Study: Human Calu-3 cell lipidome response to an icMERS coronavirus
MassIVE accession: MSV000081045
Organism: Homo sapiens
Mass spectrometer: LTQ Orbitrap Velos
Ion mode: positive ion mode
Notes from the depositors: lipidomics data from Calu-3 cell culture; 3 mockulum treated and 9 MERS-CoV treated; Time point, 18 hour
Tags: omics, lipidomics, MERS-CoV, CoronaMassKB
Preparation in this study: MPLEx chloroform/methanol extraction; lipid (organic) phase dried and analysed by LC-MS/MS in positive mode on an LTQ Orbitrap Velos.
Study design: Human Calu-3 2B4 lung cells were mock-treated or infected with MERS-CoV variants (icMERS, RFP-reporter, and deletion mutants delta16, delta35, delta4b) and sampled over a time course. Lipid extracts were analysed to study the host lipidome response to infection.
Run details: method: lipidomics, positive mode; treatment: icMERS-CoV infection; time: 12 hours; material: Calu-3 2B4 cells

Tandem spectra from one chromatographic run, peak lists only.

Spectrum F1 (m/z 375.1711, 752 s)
(263.0470 58);
(319.1094 100);
(375.1724 44)

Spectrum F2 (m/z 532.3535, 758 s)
(431.2403 24);
(487.2792 100);
(515.4034 10)

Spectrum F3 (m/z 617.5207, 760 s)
(269.1595 12);
(292.3510 8);
(309.3508 9);
(320.3639 73);
(334.2856 11);
(340.9739 13);
(357.2292 9);
(376.3539 8);
(381.2515 12);
(411.5035 14);
(423.6928 13);
(427.3188 7);
(487.5216 11);
(497.5306 12);
(510.6609 8);
(518.3405 12);
(523.3039 11);
(532.2974 32);
(533.3304 8);
(541.5485 12);
(545.3786 19);
(556.1260 10);
(557.3560 27);
(558.1117 29);
(559.4655 69);
(570.6569 14);
(582.4719 15);
(585.3967 10);
(590.5906 11);
(596.0142 10);
(598.8671 13);
(599.5458 92);
(600.5084 65);
(601.6671 7);
(609.9308 12);
(617.5229 100)

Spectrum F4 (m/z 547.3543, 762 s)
(171.0925 5);
(281.3350 5);
(362.3604 10);
(431.2293 5);
(453.5543 4);
(471.3464 4);
(484.6502 5);
(487.3387 100);
(488.2913 12);
(489.3135 17);
(490.5989 5);
(491.3221 6);
(503.3785 6);
(504.2852 5);
(505.3809 7);
(515.5872 5);
(528.5955 5);
(529.4075 27);
(530.4420 20);
(531.5727 7)

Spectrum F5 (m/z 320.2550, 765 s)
(263.1187 34);
(264.0774 100);
(301.3635 5);
(302.2824 16);
(303.2991 7)

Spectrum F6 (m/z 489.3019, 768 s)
(320.1118 9);
(321.1152 7);
(375.1720 11);
(376.1753 64);
(377.1781 100);
(432.2380 9);
(433.2409 36)

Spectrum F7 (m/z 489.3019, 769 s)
(376.2029 8);
(377.2307 12);
(432.3193 28);
(433.2660 100)

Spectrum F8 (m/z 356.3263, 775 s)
(109.1006 9);
(116.8526 6);
(149.0599 20);
(150.0629 11);
(163.8463 5);
(175.1021 6);
(192.0701 7);
(233.1178 21);
(234.1205 30);
(239.8181 6);
(262.0113 6);
(284.1328 6);
(310.1852 13);
(318.2400 100);
(320.2407 6)

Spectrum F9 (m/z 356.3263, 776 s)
(103.0760 4);
(149.0799 4);
(152.1380 4);
(177.0714 4);
(199.1233 8);
(218.2023 5);
(221.0996 4);
(233.1325 20);
(234.1597 43);
(255.1344 5);
(256.1905 8);
(268.2823 8);
(271.1791 8);
(283.2701 4);
(292.3375 7);
(293.2858 5);
(296.3116 8);
(297.2518 6);
(299.1696 16);
(300.1971 8);
(301.3555 5);
(302.3698 6);
(310.3244 19);
(311.2867 6);
(313.2053 12);
(314.0050 6);
(318.2928 100);
(320.2390 17);
(324.1830 4);
(325.1791 4);
(329.1719 4);
(338.1876 98);
(339.2648 26);
(340.2119 5)

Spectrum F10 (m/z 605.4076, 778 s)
(265.1675 11);
(267.1840 5);
(509.3132 7);
(546.4583 16);
(547.3915 100)

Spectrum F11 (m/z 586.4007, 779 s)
(165.0519 9);
(175.0402 20);
(177.8544 8);
(195.1268 33);
(263.1353 9);
(305.1892 7);
(387.3015 14);
(392.3743 17);
(431.4247 15);
(432.2025 9);
(470.5610 10);
(473.3685 11);
(486.7678 14);
(487.4538 80);
(501.2810 13);
(510.9221 8);
(513.2789 11);
(516.4595 15);
(523.4064 21);
(525.3968 10);
(526.3807 78);
(528.3522 9);
(529.4445 8);
(530.2353 12);
(531.1899 10);
(541.4147 8);
(542.4890 7);
(544.3318 13);
(545.3091 28);
(550.5016 30);
(551.4874 23);
(552.4039 9);
(563.3256 15);
(568.4922 37);
(569.3545 100);
(571.5400 12)

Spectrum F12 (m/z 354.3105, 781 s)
(103.0751 100);
(119.0703 7);
(163.1330 5);
(318.2401 97)

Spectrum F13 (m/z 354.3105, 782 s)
(103.0580 64);
(175.0634 34);
(233.0439 10);
(296.2508 6);
(298.1468 5);
(309.3269 5);
(318.3359 100);
(319.2351 6);
(336.3522 18);
(337.2818 26)

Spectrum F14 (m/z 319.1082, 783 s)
(263.0471 100);
(319.1096 64)

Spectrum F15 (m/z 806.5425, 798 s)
(184.0734 6);
(320.2563 76);
(453.7432 4);
(509.2794 100);
(607.2502 4);
(607.5565 22);
(621.5427 5);
(719.4572 13)

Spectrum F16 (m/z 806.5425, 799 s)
(320.2166 100);
(509.3005 43);
(607.5944 16);
(788.6285 6)

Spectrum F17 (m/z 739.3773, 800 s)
(252.9991 27);
(292.8949 5);
(296.0083 6);
(389.2007 6);
(421.1892 7);
(441.2183 5);
(442.2138 17);
(457.3073 6);
(469.3560 7);
(473.2791 6);
(501.5280 6);
(531.4778 13);
(539.4343 9);
(545.4611 100);
(553.6107 14);
(554.5454 7);
(569.1338 10);
(608.4760 8);
(611.3101 8);
(619.5601 5);
(641.5630 18);
(676.3837 6);
(679.6077 19);
(681.4236 5);
(683.3964 18);
(685.3237 7);
(691.4243 6);
(697.1636 7);
(703.6100 13);
(712.1144 5);
(715.5357 7);
(717.1219 5);
(721.2947 32);
(722.3783 17);
(727.4855 10);
(730.1700 9)

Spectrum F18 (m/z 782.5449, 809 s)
(279.2311 10);
(296.1927 100);
(723.6854 8);
(764.0248 5);
(764.6332 11)

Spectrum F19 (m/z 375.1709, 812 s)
(263.0471 46);
(319.1096 100);
(375.1727 59)

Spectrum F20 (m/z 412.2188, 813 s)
(257.0900 7);
(298.0802 4);
(313.1526 17);
(355.1504 100);
(356.1584 55);
(412.2208 22)

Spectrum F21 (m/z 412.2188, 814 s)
(313.2143 8);
(355.1808 33);
(356.1783 100);
(369.2506 12)

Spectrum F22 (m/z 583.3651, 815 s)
(230.0479 5);
(259.2552 5);
(276.0905 5);
(293.2361 4);
(310.2279 6);
(346.2393 5);
(376.3256 8);
(395.2621 6);
(411.7239 6);
(451.3472 4);
(465.5090 4);
(468.6716 9);
(489.2734 4);
(497.2726 5);
(498.4432 6);
(501.2969 10);
(502.1739 7);
(511.6159 4);
(514.2413 6);
(523.4879 10);
(525.3368 100);
(528.2766 4);
(543.4197 7);
(547.5063 4);
(548.7017 8);
(549.7392 13);
(550.3723 7);
(565.4685 33);
(566.4203 41)

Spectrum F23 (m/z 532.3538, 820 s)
(195.0030 15);
(339.2887 7);
(375.1723 45);
(376.1756 96);
(431.2341 27);
(432.2377 100);
(488.3006 45)

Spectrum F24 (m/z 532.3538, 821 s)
(431.3011 7);
(432.2919 23);
(487.4202 12);
(488.3427 100)

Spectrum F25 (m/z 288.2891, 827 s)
(106.0089 100);
(203.1381 6);
(204.1346 8);
(205.2072 8);
(218.1660 7);
(227.2343 51);
(228.2492 16);
(230.1203 6);
(231.0490 6);
(232.0179 15);
(233.0499 18);
(246.1135 12);
(252.2346 10);
(261.2305 7);
(270.2694 41);
(271.1803 45)

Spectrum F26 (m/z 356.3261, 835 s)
(97.1347 5);
(167.1443 4);
(177.2301 7);
(209.1482 6);
(215.9229 5);
(233.2480 16);
(234.1248 15);
(236.2803 5);
(255.1870 7);
(256.2249 7);
(267.1611 6);
(272.1718 7);
(282.2522 5);
(283.2067 5);
(284.3501 11);
(286.3434 5);
(295.2372 5);
(296.3668 6);
(297.1516 9);
(298.1748 11);
(299.1534 11);
(300.3114 19);
(310.3455 5);
(311.0426 7);
(312.2478 5);
(313.2570 32);
(315.3213 6);
(318.3750 24);
(320.2842 10);
(321.3972 11);
(324.3626 5);
(329.3892 10);
(338.3036 100);
(339.3684 40);
(348.2905 5)

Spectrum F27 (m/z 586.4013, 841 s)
(194.9730 34);
(325.2832 4);
(387.3024 15);
(392.2661 18);
(419.4202 5);
(431.1594 9);
(456.2943 6);
(470.3741 4);
(473.3393 5);
(474.4347 5);
(487.2701 70);
(495.5549 6);
(499.4662 4);
(504.0560 8);
(512.3124 8);
(514.5392 5);
(526.2983 47);
(527.1301 6);
(531.2611 6);
(541.6815 9);
(543.4068 5);
(544.2509 7);
(545.2948 24);
(547.3868 6);
(551.3462 10);
(563.3118 6);
(568.3710 23);
(569.3091 100);
(571.3763 4);
(578.0677 5)

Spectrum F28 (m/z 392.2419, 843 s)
(306.1809 14);
(307.1845 42);
(308.1866 48);
(374.2461 3);
(392.2449 100)

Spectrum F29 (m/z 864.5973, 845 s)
(319.3043 6);
(389.1953 6);
(406.4354 6);
(531.3442 12);
(532.3231 11);
(577.5955 12);
(580.3953 16);
(584.1252 8);
(591.6844 13);
(600.4857 9);
(605.7772 6);
(652.1746 7);
(653.6245 6);
(679.6970 100);
(716.7003 6);
(725.4081 9);
(743.6346 7);
(747.1927 6);
(763.5501 40);
(764.6100 9);
(766.6968 9);
(775.1700 6);
(777.3847 64);
(778.2177 7);
(779.2207 12);
(796.4800 8);
(805.2003 16);
(805.8291 8);
(823.2811 5);
(828.8942 6);
(846.1966 23);
(847.0977 11);
(847.6998 58);
(849.9808 10);
(861.1143 9);
(864.6000 18)

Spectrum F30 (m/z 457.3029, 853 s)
(156.0508 4);
(399.2554 100);
(438.8216 6);
(439.4762 12)

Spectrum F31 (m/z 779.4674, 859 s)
(259.1606 13);
(295.6871 10);
(323.1284 11);
(390.1317 12);
(391.2629 16);
(392.3863 12);
(468.4031 14);
(487.5228 13);
(517.3270 19);
(541.0215 10);
(545.4005 11);
(569.6559 14);
(581.8239 10);
(595.6257 15);
(606.4944 16);
(613.3146 15);
(637.7804 13);
(639.4529 11);
(682.6820 32);
(695.9787 12);
(698.3068 29);
(706.5911 12);
(708.0964 17);
(720.0519 11);
(720.6727 19);
(721.5307 44);
(725.1810 11);
(727.1636 17);
(734.1041 10);
(736.5281 13);
(737.5533 23);
(744.8327 45);
(745.6163 49);
(762.6260 85);
(763.6105 100);
(777.8574 12)

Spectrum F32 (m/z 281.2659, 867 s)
(245.1995 13);
(246.1926 41);
(263.2186 48);
(264.2077 100)

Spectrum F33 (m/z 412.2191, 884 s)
(257.0898 6);
(298.0799 5);
(313.1526 18);
(355.1504 100);
(356.1583 55);
(412.2207 22)

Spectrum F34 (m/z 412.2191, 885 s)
(313.1400 9);
(355.1729 35);
(356.1625 100);
(369.2501 14)

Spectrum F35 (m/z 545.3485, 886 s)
(175.1164 7);
(181.0259 8);
(184.0419 7);
(197.0792 8);
(198.1990 6);
(261.2283 12);
(266.2313 33);
(282.1795 76);
(283.2245 7);
(284.1027 93);
(308.2675 8);
(320.2955 15);
(334.2701 9);
(352.2515 12);
(371.2642 9);
(387.3936 6);
(415.4449 7);
(429.3608 8);
(443.2448 8);
(461.4292 8);
(469.2563 21);
(482.3804 7);
(485.2647 23);
(486.2199 11);
(487.3439 23);
(489.3561 9);
(497.3748 6);
(498.4613 9);
(501.1555 27);
(504.0130 6);
(509.2840 12);
(510.3597 21);
(517.2881 9);
(519.0327 12);
(527.3718 100);
(528.3408 46)

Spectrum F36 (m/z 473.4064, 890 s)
(195.0318 8);
(221.1756 10);
(233.1778 6);
(247.0071 8);
(248.2321 23);
(249.0598 8);
(255.2411 6);
(265.1240 5);
(278.2748 6);
(285.1830 8);
(287.3322 6);
(323.1070 5);
(325.3366 5);
(328.3933 9);
(335.2960 8);
(351.2650 7);
(353.1863 8);
(361.3505 19);
(369.0091 11);
(385.4563 5);
(388.1581 12);
(391.1845 9);
(413.2813 19);
(415.2867 25);
(417.3637 35);
(418.2805 7);
(421.9115 6);
(427.3710 8);
(429.9091 7);
(431.3320 46);
(437.4533 19);
(439.3668 5);
(454.3728 6);
(455.3746 100);
(456.3069 60);
(464.9576 5)

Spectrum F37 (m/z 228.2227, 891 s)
(191.1382 9);
(192.1443 13);
(193.1349 42);
(210.1430 26);
(211.1691 100)

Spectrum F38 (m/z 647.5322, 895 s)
(140.0982 4);
(396.2882 7);
(460.5180 6);
(508.4544 77);
(509.4884 6);
(526.5584 13);
(534.8239 5);
(535.5035 100);
(536.5636 9);
(600.7100 35);
(629.5898 15);
(630.5242 4)

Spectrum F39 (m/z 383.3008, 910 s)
(115.9655 13);
(120.0525 13);
(139.1455 11);
(149.0599 75);
(149.0962 34);
(157.8976 54);
(159.9732 16);
(183.0619 24);
(205.1237 36);
(247.2403 23);
(251.1986 51);
(261.1490 24);
(267.1948 27);
(309.2396 100);
(313.1804 25);
(327.0775 29);
(365.2294 15);
(365.3247 27);
(366.8798 14)

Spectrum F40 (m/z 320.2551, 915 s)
(197.1200 2);
(198.1419 2);
(263.0983 8);
(264.0121 23);
(285.3013 1);
(301.2878 1);
(302.2513 7);
(303.2475 2);
(320.2536 100)
